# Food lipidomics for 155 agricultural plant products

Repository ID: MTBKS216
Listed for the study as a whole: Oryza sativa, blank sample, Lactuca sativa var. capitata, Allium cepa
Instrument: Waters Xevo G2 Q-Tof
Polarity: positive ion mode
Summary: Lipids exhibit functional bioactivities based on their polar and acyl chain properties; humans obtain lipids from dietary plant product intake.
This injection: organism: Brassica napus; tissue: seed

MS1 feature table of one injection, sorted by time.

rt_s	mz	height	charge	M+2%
379	1003.845	9.3e2	1	-
379	871.600	9.0e2	-	-
379	676.592	8.6e2	-	-
379	978.822	8.0e2	-	-
379	371.311	7.8e2	-	-
379	715.540	7.2e2	-	-
379	327.075	6.4e2	-	-
379	933.806	5.6e2	-	-
379	184.142	4.0e2	-	-
379	695.614	1.8e3	-	-
379	985.840	6.6e2	-	-
379	428.377	5.6e2	-	-
379	845.731	4.8e2	-	-
379	1059.907	4.8e2	-	-
379	1058.865	4.5e2	-	-
380	844.701	1.8e3	-	-
380	871.568	1.4e3	1	-
380	976.803	1.1e3	-	-
380	762.647	8.2e2	-	-
380	766.665	6.4e2	-	-
380	781.489	4.9e2	-	-
380	846.697	4.8e2	-	-
381	958.807	9.8e2	-	-
381	293.173	5.4e2	-	-
381	975.811	5.0e2	-	-
381	786.601	3.8e2	-	-
381	855.735	3.7e2	-	-
381	736.662	3.4e2	-	-
381	675.596	2.0e3	1	-
381	932.780	9.1e2	-	-
381	1001.820	7.4e2	-	-
381	976.839	7.2e2	1	-
381	659.602	4.5e2	-	-
381	1057.865	4.1e2	-	-
381	939.770	4.1e2	-	-
381	964.779	3.8e2	-	-
381	1058.918	3.7e2	-	-
381	952.765	3.3e2	-	-
382	978.842	1.4e3	-	-
382	845.686	8.7e2	-	-
382	1056.881	7.1e2	1	-
382	207.159	6.7e2	-	-
382	309.228	6.2e2	-	-
382	444.400	5.6e2	-	-
382	822.720	4.4e2	-	-
382	961.762	4.0e2	-	-
382	859.699	3.3e2	-	-
382	144.980	9.8e2	-	-
382	682.593	8.2e2	-	-
382	111.091	7.2e2	-	-
382	681.580	4.9e2	-	-
382	171.132	4.8e2	-	-
383	958.766	1.7e3	-	-
383	279.159	1.2e3	-	-
383	931.784	1.0e3	-	-
383	618.585	8.8e2	-	-
383	808.704	7.5e2	-	-
383	707.625	7.2e2	-	-
383	1016.830	5.5e2	-	-
383	1000.843	5.2e2	1	-
383	920.751	4.1e2	-	-
383	837.655	2.0e3	1	-
383	881.758	1.7e3	-	-
383	959.808	7.1e2	-	-
383	1026.834	5.9e2	-	-
383	680.625	5.8e2	-	-
383	972.805	4.7e2	-	-
383	907.758	4.2e2	-	-
383	858.724	4.1e2	-	-
383	504.326	3.3e2	-	-
384	1002.825	1.9e3	-	-
384	880.759	1.8e3	-	-
384	857.689	4.8e2	-	-
384	1007.782	4.3e2	-	-
384	773.635	3.9e2	-	-
384	934.797	9.4e2	-	-
384	977.815	7.9e2	-	-
384	428.381	5.5e2	-	-
384	384.349	3.6e2	-	-
385	710.669	8.3e2	-	-
385	418.240	4.9e2	-	-
385	371.326	4.1e2	-	-
385	963.802	3.3e2	-	-
385	987.830	3.2e2	-	-
386	151.100	7.3e2	-	-
386	519.290	7.2e2	-	-
386	921.769	3.8e2	-	-
386	1005.835	3.3e2	-	-
386	961.740	3.2e2	-	-
386	727.643	1.4e3	-	-
386	193.147	1.0e3	-	-
386	517.283	7.5e2	-	-
386	947.787	5.8e2	1	-
386	267.138	4.7e2	-	-
386	119.088	3.9e2	-	-
386	1005.862	3.5e2	-	-
386	834.711	1.1e3	-	-
386	400.352	7.5e2	-	-
386	887.747	7.0e2	-	-
386	1001.799	5.6e2	-	-
386	164.960	3.1e2	-	-
386	930.781	1.4e3	-	-
386	952.781	5.6e2	-	-
386	872.730	5.2e2	-	-
386	920.804	4.8e2	-	-
386	936.763	4.2e2	-	-
386	1033.876	3.5e2	-	-
387	1030.849	6.8e2	1	-
387	477.373	6.1e2	-	-
387	397.381	5.5e2	-	-
387	961.828	4.9e2	-	-
387	963.759	4.7e2	-	-
387	821.690	4.1e2	-	-
387	1028.838	3.9e2	-	-
387	1009.827	3.6e2	-	-
387	1030.887	3.3e2	-	-
387	987.867	3.2e2	-	-
387	279.154	1.1e3	-	-
387	193.144	7.2e2	-	-
387	656.586	6.2e2	-	-
387	928.745	5.8e2	-	-
387	166.956	5.2e2	-	-
387	167.034	5.2e2	-	-
387	1025.839	4.5e2	-	-
387	327.080	4.0e2	-	-
387	1061.930	3.3e2	-	-
387	982.799	1.6e3	-	-
387	519.295	8.9e2	-	-
387	1060.910	7.8e2	-	-
387	951.778	7.8e2	-	-
387	418.237	5.9e2	-	-
387	405.264	5.9e2	-	-
387	1026.864	5.8e2	-	-
387	974.798	5.8e2	-	-
387	520.305	5.8e2	-	-
387	199.161	5.0e2	-	-
387	146.982	4.3e2	-	-
387	1007.802	9.0e2	-	-
387	720.624	7.4e2	-	-
387	518.301	5.6e2	-	-
387	1005.776	5.2e2	-	-
387	990.805	4.8e2	-	-
387	731.590	3.9e2	-	-
387	130.047	3.7e2	-	-
387	728.623	3.1e2	-	-
388	151.092	1.0e3	-	-
388	1032.874	5.8e2	-	-
388	860.709	8.4e2	-	-
388	979.848	7.1e2	-	-
388	712.636	6.1e2	-	-
388	856.711	6.1e2	-	-
388	872.745	4.9e2	-	-
388	767.657	3.5e2	-	-
388	399.342	1.6e3	-	-
388	420.307	1.4e3	-	-
388	1025.869	7.7e2	-	-
388	156.111	5.8e2	-	-
388	954.749	5.2e2	-	-
388	865.674	4.5e2	-	-
388	999.826	4.1e2	-	-
388	1046.860	4.0e2	-	-
388	164.956	3.5e2	-	-
388	727.656	9.7e2	-	-
388	870.708	6.8e2	-	-
388	720.654	6.1e2	-	-
388	1014.843	4.5e2	1	-
388	295.222	4.2e2	-	-
388	861.751	3.3e2	-	-
389	251.185	1.7e3	-	-
389	1027.845	5.4e2	-	-
389	1014.861	4.4e2	1	-
389	929.766	4.0e2	-	-
389	879.651	3.8e2	-	-
389	620.583	3.4e2	-	-
389	859.737	1.5e3	-	-
389	880.779	1.1e3	-	-
389	1004.854	9.7e2	-	-
389	237.169	6.4e2	-	-
389	723.590	6.1e2	-	-
389	965.750	5.0e2	-	-
389	847.703	5.0e2	-	-
389	947.769	4.7e2	-	-
389	1001.846	4.6e2	-	-
389	960.790	9.1e2	-	-
389	864.670	8.8e2	-	-
389	620.574	7.1e2	1	-
389	936.748	6.2e2	-	-
389	102.091	5.7e2	-	-
389	144.976	5.2e2	-	-
389	857.727	4.4e2	-	-
389	163.135	4.2e2	-	-
389	117.091	3.8e2	-	-
389	441.305	3.3e2	-	-
390	1005.837	1.0e3	1	-
390	371.310	8.5e2	-	-
390	998.817	7.2e2	-	-
390	433.328	6.0e2	-	-
390	572.515	3.5e2	-	-
390	906.757	1.7e3	-	-
390	860.729	1.5e3	-	-
